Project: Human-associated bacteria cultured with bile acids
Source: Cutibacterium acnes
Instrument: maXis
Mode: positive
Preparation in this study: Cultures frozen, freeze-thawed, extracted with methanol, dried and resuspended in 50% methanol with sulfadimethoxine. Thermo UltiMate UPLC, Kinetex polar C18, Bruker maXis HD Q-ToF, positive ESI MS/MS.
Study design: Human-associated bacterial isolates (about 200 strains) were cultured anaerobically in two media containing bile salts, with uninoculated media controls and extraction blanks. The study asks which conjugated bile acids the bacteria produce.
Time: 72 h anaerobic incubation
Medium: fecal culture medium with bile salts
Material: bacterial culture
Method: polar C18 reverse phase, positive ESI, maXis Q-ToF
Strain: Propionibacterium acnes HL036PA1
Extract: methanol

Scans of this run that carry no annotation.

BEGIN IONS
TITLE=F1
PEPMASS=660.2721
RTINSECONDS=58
97.0278 270
112.0517 49
115.0411 71
133.0478 67
136.0617 49
152.0570 45
155.0801 30
200.1286 122
211.0603 77
228.1217 71
229.1248 33
246.1327 999
247.1400 75
264.1426 129
265.1452 45
378.1736 102
510.2174 49
515.2051 33
596.2729 34
642.2761 55
END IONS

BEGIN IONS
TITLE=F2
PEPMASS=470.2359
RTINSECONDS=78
84.0468 325
86.0597 611
97.0270 573
110.0656 325
112.0518 999
141.0666 375
147.0757 623
171.0760 744
184.0720 356
187.1103 331
197.1065 656
285.1590 325
299.1626 439
315.1644 649
320.1641 356
338.1768 509
342.1634 509
347.6778 369
397.2019 757
427.2358 821
455.2357 598
460.1798 344
END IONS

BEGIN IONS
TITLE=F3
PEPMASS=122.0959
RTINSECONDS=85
77.0382 524
78.9689 43
78.9830 44
79.0527 222
80.0574 51
81.0328 87
82.0666 52
95.0480 154
96.0505 71
96.9942 71
98.0565 37
99.0011 81
103.0537 678
104.0599 45
105.0438 36
105.0697 999
106.0733 76
END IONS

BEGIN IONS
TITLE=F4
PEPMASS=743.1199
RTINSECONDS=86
85.0268 39
96.0366 35
105.0695 250
122.0954 339
128.0903 39
227.1067 46
257.0316 39
280.0555 38
330.9902 35
421.0538 38
444.0807 42
470.1482 38
482.5001 38
509.4447 40
520.1635 39
540.0067 66
558.0286 50
622.0326 999
623.0305 145
659.3089 48
690.9582 50
711.0553 35
END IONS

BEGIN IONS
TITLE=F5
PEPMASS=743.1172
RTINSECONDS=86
105.0701 171
122.0951 171
123.1028 38
151.0943 33
190.0827 31
230.1148 32
341.1445 30
403.1628 31
437.0274 40
444.2056 39
523.7469 33
528.1779 34
540.0123 51
592.2706 34
597.8082 33
622.0285 999
623.0337 135
626.3481 42
646.1725 30
END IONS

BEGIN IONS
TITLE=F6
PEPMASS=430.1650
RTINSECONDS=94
91.0532 102
97.0264 48
105.0686 37
120.0792 82
131.0559 91
132.0785 65
140.0703 39
143.1154 33
166.0858 67
198.0905 42
216.1074 70
234.1110 396
235.1150 45
244.0981 45
252.1233 146
262.1058 256
263.1099 120
280.1173 999
281.1217 128
310.1184 35
366.1570 38
412.1528 46
END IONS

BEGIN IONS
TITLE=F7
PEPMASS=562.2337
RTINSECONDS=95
97.0280 40
115.0363 62
120.0775 40
132.0854 52
133.0513 51
166.0858 96
181.0510 31
190.0853 33
192.0986 33
234.1111 170
244.1013 54
252.1204 130
262.1050 292
267.0824 33
280.1181 999
281.1205 165
336.9810 34
338.9876 35
366.1548 32
412.1572 53
498.2025 32
545.1995 46
END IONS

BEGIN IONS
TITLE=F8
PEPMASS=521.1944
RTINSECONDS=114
86.0585 129
90.0522 168
102.0532 225
105.0709 117
106.0278 119
143.0799 126
145.0591 193
201.1211 257
215.1388 117
216.1177 138
235.1087 124
262.1043 204
308.1555 119
333.0401 119
339.1690 124
343.0996 133
370.7210 140
390.2174 223
421.1757 117
432.1480 117
450.1555 117
521.1999 999
END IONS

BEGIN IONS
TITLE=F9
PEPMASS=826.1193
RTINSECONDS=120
97.0351 68
188.0690 693
205.0990 132
211.0638 78
234.1088 69
258.1496 83
263.1116 92
280.1211 349
281.1259 89
298.1292 105
343.1908 69
445.1075 69
464.0443 69
529.6422 85
607.4076 65
622.0253 999
623.0270 160
650.3288 72
726.8752 85
747.0109 83
774.8571 65
785.9911 69
END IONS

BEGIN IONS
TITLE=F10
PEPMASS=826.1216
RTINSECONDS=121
159.0894 57
188.0684 282
205.0963 251
206.0998 33
280.1181 87
540.0103 55
584.0558 43
622.0280 999
623.0322 245
END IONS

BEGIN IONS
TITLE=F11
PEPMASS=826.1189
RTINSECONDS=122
188.0701 284
205.0987 172
622.0291 999
623.0327 225
END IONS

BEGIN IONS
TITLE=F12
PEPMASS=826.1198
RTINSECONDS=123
146.0589 40
188.0700 392
189.0708 52
205.0984 178
280.1214 36
622.0284 999
623.0302 177
END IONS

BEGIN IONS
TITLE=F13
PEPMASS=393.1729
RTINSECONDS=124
86.0948 129
121.0824 116
155.0446 154
167.0828 132
168.0624 253
177.0964 137
182.0753 154
188.0720 154
189.0882 999
202.1181 148
214.1394 145
227.0750 148
230.1323 237
232.1705 121
239.1129 135
242.0583 127
263.0557 129
304.1262 121
330.1803 118
345.0953 129
350.1378 121
380.2513 135
END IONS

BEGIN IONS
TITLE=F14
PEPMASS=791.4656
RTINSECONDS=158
101.0686 87
120.0804 86
136.0749 244
187.1048 47
197.1275 64
227.0994 100
243.1091 50
244.1294 999
245.1144 582
246.1161 111
273.1664 45
283.1442 88
300.1914 45
311.1372 59
369.2137 59
387.2264 41
412.2169 60
440.2544 92
520.2689 81
644.0110 42
788.4025 44
791.4568 59
END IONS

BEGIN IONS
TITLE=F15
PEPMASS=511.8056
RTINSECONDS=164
86.0957 750
136.0735 417
141.1017 212
155.0817 158
183.1473 225
185.1655 999
186.1710 188
199.1776 158
213.1534 346
224.1415 172
233.1288 623
235.1472 556
261.1239 579
295.1611 406
349.1852 172
349.6883 178
360.1891 204
405.7285 469
406.2304 479
419.2508 259
434.2403 338
437.2448 235
END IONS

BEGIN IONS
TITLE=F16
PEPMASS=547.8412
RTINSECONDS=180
86.0967 368
129.1006 279
155.0790 164
185.1671 190
209.0885 164
211.1449 227
231.1725 293
254.1545 190
327.6900 178
338.2292 145
349.1087 150
362.2192 350
376.2152 999
376.7198 415
377.2181 195
377.9045 145
405.2129 138
418.7600 387
433.2598 209
441.3209 274
494.0112 176
514.2952 155
END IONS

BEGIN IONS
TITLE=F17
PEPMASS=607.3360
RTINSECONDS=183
86.0969 96
133.0600 64
136.0774 123
183.1465 125
185.1631 90
211.1438 113
213.0853 145
213.1598 142
217.1323 99
230.1131 999
231.1172 134
232.1168 57
245.1287 56
337.2223 131
365.2119 220
376.2230 105
380.1975 72
399.1959 70
476.2524 55
581.3451 82
594.3237 73
595.3274 88
END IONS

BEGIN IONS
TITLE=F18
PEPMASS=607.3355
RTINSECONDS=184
136.0746 53
155.0826 111
183.1502 135
185.1628 118
213.1597 213
217.1306 143
218.1384 62
230.1130 999
231.1157 169
240.1756 54
245.1266 136
252.1322 81
269.1595 58
337.2209 260
338.2205 54
365.2184 210
366.2219 63
376.2229 84
388.1842 94
484.3049 51
592.3434 79
594.3172 83
END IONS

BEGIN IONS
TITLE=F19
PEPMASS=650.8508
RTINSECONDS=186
133.0605 66
136.0745 40
173.1275 116
183.1499 39
201.1238 288
213.0857 77
217.1332 36
230.1127 999
231.1150 76
245.1266 30
255.1690 36
300.1911 248
337.2220 218
338.2226 41
365.2173 183
366.2212 42
399.2066 39
463.2586 35
560.3088 33
581.3443 42
594.3274 135
609.3423 94
END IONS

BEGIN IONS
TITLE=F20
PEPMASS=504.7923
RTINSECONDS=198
79.9786 113
86.0947 165
101.0723 139
136.0749 999
183.1528 387
211.1432 699
231.1672 273
247.1094 153
249.1624 217
262.1245 107
277.1505 115
292.1303 171
308.1716 144
311.2139 115
339.1978 908
340.2129 125
345.0981 192
374.2115 131
391.1979 118
474.2645 158
502.2631 240
503.2608 165
END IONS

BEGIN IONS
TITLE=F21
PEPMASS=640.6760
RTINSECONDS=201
86.0952 89
102.0563 49
119.0487 43
120.0798 59
136.0754 999
137.0780 81
147.0432 102
181.0965 368
182.0980 42
183.1520 71
185.1609 41
202.0858 103
229.1033 41
258.0806 68
258.1145 58
275.1080 109
292.1275 289
421.1707 104
493.9100 36
537.7804 39
565.3245 35
640.6824 36
END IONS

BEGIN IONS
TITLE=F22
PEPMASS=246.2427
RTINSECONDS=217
84.9577 56
88.0744 145
102.0900 83
106.0859 157
120.0819 41
124.0891 114
127.0075 45
129.0739 75
131.0006 54
144.9258 42
157.0369 42
160.0752 41
172.0293 42
184.0748 53
184.2023 57
189.0595 41
194.0574 45
228.2338 102
229.0793 46
229.2346 56
230.2349 41
246.2421 999
END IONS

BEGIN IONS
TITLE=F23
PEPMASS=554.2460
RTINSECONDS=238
119.0343 16
140.0658 12
148.0027 30
191.0917 13
268.8384 14
298.8699 12
333.0353 19
422.1817 17
443.2366 14
484.2422 19
485.0989 13
500.2155 59
502.2643 18
518.2342 30
525.2170 15
536.1701 12
536.2407 172
537.2365 44
538.2329 19
538.2943 14
544.6876 12
554.2449 999
END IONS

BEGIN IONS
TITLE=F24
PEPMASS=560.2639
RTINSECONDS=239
86.1009 19
109.1061 23
120.0772 25
156.0767 20
171.0807 32
194.1203 21
233.0366 19
286.9558 20
295.2472 21
386.1946 23
410.8229 24
431.2982 20
435.2412 19
453.2289 19
463.1172 18
489.1438 29
506.2247 23
542.3242 19
554.2553 31
558.2402 18
558.5590 20
560.2603 999
END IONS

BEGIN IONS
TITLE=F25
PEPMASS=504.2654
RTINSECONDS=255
138.9959 57
156.9844 78
164.9247 78
195.0023 96
212.8608 75
222.9140 62
254.9878 87
255.9539 87
306.8791 68
338.2034 59
345.0055 98
358.1150 73
370.8716 70
383.1144 62
392.9379 61
410.1805 66
425.2463 82
478.2753 61
486.2429 134
487.2449 64
502.3096 70
504.2625 999
END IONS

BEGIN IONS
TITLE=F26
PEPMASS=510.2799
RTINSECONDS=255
86.0958 50
138.0557 62
143.0826 64
186.9017 88
216.9183 62
252.0620 59
283.2200 64
289.0994 53
316.8752 53
317.8232 47
332.9334 60
339.0338 67
348.9378 68
373.7799 59
397.1410 51
414.7900 53
429.0778 51
454.2475 59
463.2254 57
474.2573 112
475.2602 59
510.2819 999
END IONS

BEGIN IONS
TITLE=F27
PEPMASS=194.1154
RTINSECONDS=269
81.0322 109
97.9907 65
107.0483 999
108.0493 92
121.0902 52
123.0760 85
124.0579 85
135.0268 112
135.0461 601
136.0471 119
194.1177 211
END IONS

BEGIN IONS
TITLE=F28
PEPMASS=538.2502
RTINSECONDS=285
136.0624 55
162.9213 48
184.0723 52
206.9068 46
246.0046 41
252.9241 37
257.9449 46
296.8678 51
341.0076 38
354.0470 41
377.2306 41
398.1459 54
436.4801 44
440.2242 54
463.2348 54
464.8623 39
502.2332 41
503.1768 39
503.2226 100
516.1928 53
520.2381 237
538.2502 999
END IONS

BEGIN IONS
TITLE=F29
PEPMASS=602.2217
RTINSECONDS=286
90.9722 110
136.0619 87
140.0483 129
140.9425 108
306.1326 89
307.0846 96
377.0405 77
392.7856 91
398.9001 136
408.1942 75
447.1286 94
452.2505 75
454.7602 80
472.9539 87
503.6809 98
514.1810 94
539.2581 222
544.2736 999
545.2761 295
546.2762 98
578.2369 154
579.2414 98
END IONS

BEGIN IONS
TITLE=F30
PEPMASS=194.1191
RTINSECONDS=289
97.9901 68
107.0480 999
124.9874 77
135.0428 956
136.0465 47
163.9592 120
170.9136 106
185.0687 68
192.1432 63
194.1172 164
END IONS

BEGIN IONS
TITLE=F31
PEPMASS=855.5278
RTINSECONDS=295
86.0951 92
212.0945 77
229.1014 88
355.2682 98
427.1981 140
429.2423 126
432.2889 85
447.2438 417
448.1977 85
448.2480 250
453.2643 140
465.2507 782
466.2541 211
467.2602 81
483.2722 94
488.2561 84
519.3158 82
589.2207 102
598.2964 88
625.2444 75
755.0610 92
855.5211 999
END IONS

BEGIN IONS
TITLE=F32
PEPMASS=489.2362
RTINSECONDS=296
80.9473 999
82.9435 124
145.0984 129
155.0830 166
187.1125 106
213.1615 127
357.2619 130
374.0837 103
411.2137 96
429.2377 175
431.2795 930
432.2772 156
433.2378 263
433.2787 110
447.2380 639
448.2425 101
453.2552 621
454.2587 292
465.2534 494
466.2527 161
467.2692 148
489.2305 110
END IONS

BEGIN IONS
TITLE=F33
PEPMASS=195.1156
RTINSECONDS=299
78.0398 66
84.9618 52
91.0555 105
95.0470 61
106.9790 35
107.0485 399
107.0823 41
108.0546 53
113.9376 46
135.0432 999
136.0236 58
136.0450 127
136.9289 69
151.0394 57
162.0513 69
166.9716 68
185.0382 80
195.1127 61
END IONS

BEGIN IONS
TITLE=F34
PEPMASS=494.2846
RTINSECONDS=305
155.0064 57
181.1250 84
226.9483 51
248.0592 54
266.8863 69
267.0035 49
291.1719 66
293.1818 104
305.0268 78
310.9096 60
332.2238 63
380.7945 52
395.8348 49
396.1198 55
408.9843 81
409.2466 55
411.2257 46
418.2310 75
429.2433 90
431.2798 69
465.2510 54
494.2867 999
END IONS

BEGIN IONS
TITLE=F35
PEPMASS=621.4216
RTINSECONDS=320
289.9391 45
291.9365 51
309.9536 69
329.9578 45
331.9545 130
351.9604 57
353.9564 66
391.9716 43
393.9699 247
411.9862 55
413.9801 143
415.9739 89
455.9833 110
475.9935 222
476.9980 42
477.9897 316
478.9934 55
540.0048 999
541.0234 73
542.0136 54
558.0150 302
621.4183 42
END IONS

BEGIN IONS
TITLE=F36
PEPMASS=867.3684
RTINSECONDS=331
376.1487 32
453.1678 999
454.1700 244
455.1675 114
456.1685 30
END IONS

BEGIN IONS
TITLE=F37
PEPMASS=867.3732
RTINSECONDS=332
437.1828 40
453.1654 999
454.1727 199
455.1631 180
END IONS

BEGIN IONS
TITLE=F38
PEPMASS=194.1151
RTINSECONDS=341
79.0570 204
84.9358 84
91.9630 130
107.0499 675
108.0477 110
118.9197 94
134.9195 53
135.0428 999
136.0450 187
146.0635 127
157.9599 103
176.0605 86
END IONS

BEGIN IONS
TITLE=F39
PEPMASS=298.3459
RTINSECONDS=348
123.0783 33
147.1172 51
160.9658 44
173.9921 39
186.2191 418
187.2224 62
188.2281 96
213.9819 37
217.7552 53
226.0686 44
238.9137 42
258.8795 26
275.1285 59
298.3444 999
END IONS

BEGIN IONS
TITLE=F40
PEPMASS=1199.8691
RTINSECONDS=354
415.2818 999
416.2853 252
417.2885 41
433.2927 160
434.2954 41
807.5745 271
808.5784 151
809.5809 42
END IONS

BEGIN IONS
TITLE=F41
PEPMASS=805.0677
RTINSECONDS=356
415.2821 999
416.2853 222
433.2926 169
434.2960 34
END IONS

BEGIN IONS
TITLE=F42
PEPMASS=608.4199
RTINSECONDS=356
321.2578 37
339.2679 52
357.2783 999
358.2854 233
359.2758 38
394.2644 42
403.2635 40
412.2755 61
431.2468 161
432.2505 64
449.2555 174
450.2659 82
467.2692 171
468.2733 33
608.4249 63
END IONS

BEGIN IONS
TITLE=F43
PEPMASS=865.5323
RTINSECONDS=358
80.9469 62
437.1864 34
437.2592 125
438.2664 49
449.2584 45
471.2189 30
473.1403 39
473.2393 999
474.2481 275
475.2362 268
475.3122 39
476.2336 132
611.8862 34
638.8558 33
712.8403 33
788.2907 47
824.5650 41
END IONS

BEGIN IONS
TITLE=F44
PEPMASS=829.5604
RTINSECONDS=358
184.0734 190
185.0739 40
415.2846 64
433.2901 32
435.2396 37
437.1937 330
437.2632 999
438.1925 106
438.2674 236
439.1927 55
439.2759 92
455.2739 64
573.2297 32
826.5289 34
829.5500 99
END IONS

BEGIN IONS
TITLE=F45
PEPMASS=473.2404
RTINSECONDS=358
80.9470 443
82.9442 179
123.0820 120
251.1302 132
307.1160 186
307.1534 87
318.9715 85
332.9890 87
395.2206 106
413.2376 252
413.7314 160
415.2816 400
416.2957 316
417.2947 87
418.4359 125
431.2449 577
433.2566 108
435.0852 115
437.2624 999
438.0688 111
447.2426 184
449.2536 233
END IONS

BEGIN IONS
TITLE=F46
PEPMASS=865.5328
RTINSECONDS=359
80.9485 161
82.9462 56
169.0983 36
216.1345 34
236.9507 31
262.9285 35
433.2951 41
435.2401 44
437.2672 303
438.2637 93
439.2761 31
456.2639 31
473.2398 999
474.2482 258
475.2422 449
476.2386 129
477.2366 73
522.2713 39
824.5550 34
END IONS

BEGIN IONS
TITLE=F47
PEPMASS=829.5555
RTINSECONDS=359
120.0800 46
184.0722 278
185.0780 48
282.1431 36
392.1935 31
415.2844 52
416.2815 55
435.2457 50
437.1912 153
437.2621 999
438.2017 79
438.2662 287
439.2750 35
455.2634 54
456.2744 43
505.2532 35
629.0173 36
775.5618 37
793.5168 33
829.5476 129
END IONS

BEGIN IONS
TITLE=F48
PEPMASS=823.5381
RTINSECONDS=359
81.9998 84
140.0623 111
184.0766 107
357.2819 141
413.2367 170
415.2773 106
431.2429 457
431.2906 199
432.2487 163
433.2716 131
434.2355 82
437.1869 190
437.2684 494
449.2563 815
449.2971 107
450.2627 86
455.2676 95
467.2637 294
618.3989 81
619.3976 86
726.9492 93
823.5339 999
END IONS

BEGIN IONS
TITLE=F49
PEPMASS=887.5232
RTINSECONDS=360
136.0813 162
187.1445 100
206.0960 91
321.2756 154
357.2743 129
437.2000 125
437.2632 621
479.2681 111
495.2274 999
496.2274 105
497.2374 243
497.2840 140
498.2782 162
500.2590 169
573.2249 105
693.2873 107
801.8827 113
824.5482 134
845.5258 180
846.5417 180
851.5421 93
852.5623 93
END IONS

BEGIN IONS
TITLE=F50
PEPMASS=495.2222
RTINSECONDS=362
87.0438 143
90.9767 89
107.0845 104
112.0455 89
201.9993 119
216.1003 104
216.9260 101
221.1476 119
304.9911 99
316.9528 87
413.1511 82
431.1877 79
431.2351 101
432.2672 131
434.2892 131
435.2200 82
436.9662 99
437.2231 139
437.2631 999
438.2682 240
444.4535 161
455.2907 146
END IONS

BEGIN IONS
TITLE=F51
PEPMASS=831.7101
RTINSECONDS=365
80.9469 73
102.0533 85
125.0030 81
162.9745 77
184.0732 999
200.9515 75
216.9188 73
228.0020 104
264.2570 77
300.9115 79
328.9946 71
352.9257 87
358.9398 85
369.1712 75
437.2626 189
484.8733 81
505.2652 92
585.2417 144
624.3674 75
654.3511 94
687.1794 69
763.1590 83
END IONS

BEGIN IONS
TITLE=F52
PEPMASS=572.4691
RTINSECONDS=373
120.0780 93
128.9537 69
146.9731 74
178.9898 74
184.0729 93
184.8950 117
202.9879 61
203.0270 78
232.9617 85
233.0908 71
261.1615 78
277.9228 58
278.1856 76
300.8626 54
324.2169 72
346.7932 61
383.1694 61
390.8654 65
468.8793 61
518.3206 52
570.3195 61
572.4680 999
END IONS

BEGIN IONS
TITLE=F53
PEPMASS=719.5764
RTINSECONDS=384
86.0955 88
174.9510 79
184.0735 999
185.0795 72
200.9494 110
242.9346 109
244.9738 49
252.8776 55
263.2374 49
292.9609 51
306.2823 59
310.9252 180
336.9262 71
383.1916 46
387.1093 48
419.2603 58
474.0379 46
533.2693 46
682.9976 45
689.2866 52
694.0084 45
702.5697 57
END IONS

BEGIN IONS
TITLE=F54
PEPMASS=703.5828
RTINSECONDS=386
80.9477 30
83.0599 34
124.9973 31
158.9581 32
184.0735 999
200.9589 36
226.9471 268
252.7911 38
317.2050 32
365.1355 140
398.8128 45
424.8187 30
429.2233 32
459.1571 30
590.5638 38
END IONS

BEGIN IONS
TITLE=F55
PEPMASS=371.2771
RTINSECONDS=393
83.0857 173
93.0695 50
107.0837 80
117.9544 68
131.0846 123
164.9274 95
184.0686 125
186.8950 88
227.1853 90
257.0341 80
297.1229 98
355.2643 80
363.3565 135
369.2374 53
369.4307 55
371.2780 999
END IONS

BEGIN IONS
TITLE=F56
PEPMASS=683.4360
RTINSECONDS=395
123.1152 59
127.0375 68
163.1476 60
184.8886 54
200.9507 54
216.9250 97
226.9564 111
243.1179 54
293.1320 50
353.7884 50
355.0672 51
366.8662 62
408.1438 67
462.2949 64
548.8411 62
582.2849 48
599.6490 64
600.1608 51
644.0086 54
647.4320 54
679.7374 68
683.4337 999
END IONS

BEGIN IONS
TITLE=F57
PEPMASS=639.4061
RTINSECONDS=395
96.0419 52
164.9209 61
165.1153 75
184.8905 125
200.9502 63
223.1521 81
231.1276 45
252.8832 44
264.2599 55
293.3019 98
296.2574 42
300.1487 41
415.2768 53
445.1631 83
448.2986 98
465.0747 70
506.3185 39
571.0352 59
606.8708 53
637.1281 48
637.4968 50
639.4003 999
END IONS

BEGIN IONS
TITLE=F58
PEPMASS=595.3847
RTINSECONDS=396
120.9857 115
149.0957 112
184.8890 216
200.9534 311
213.0570 134
252.8778 96
253.8760 93
256.9402 101
273.1413 120
282.0496 82
283.2631 96
320.8666 175
348.8113 98
389.0800 82
409.1101 123
410.1085 117
415.3031 145
458.0294 90
514.8771 82
559.3836 134
592.4303 93
595.3810 999
END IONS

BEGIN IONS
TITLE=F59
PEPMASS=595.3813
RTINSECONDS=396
140.0335 69
140.0681 63
149.0182 72
170.0885 67
184.8882 100
185.8997 84
190.9240 116
200.9522 114
207.0911 60
231.1473 95
235.1284 78
252.8748 207
268.9476 81
311.3011 65
314.3503 73
323.2685 107
323.3086 69
352.8011 67
391.2139 69
498.1747 70
509.2678 211
595.3816 999
END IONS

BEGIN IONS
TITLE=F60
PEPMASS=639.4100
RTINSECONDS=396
125.0035 46
155.0605 66
158.9604 52
184.8893 76
200.9511 100
226.9538 172
234.9098 49
239.9716 52
240.8537 60
252.8698 46
282.2796 49
283.2360 55
308.9320 57
320.8644 51
343.1329 57
374.9133 63
434.7943 58
513.2705 48
620.1848 48
635.8950 51
637.4118 49
639.4081 999
END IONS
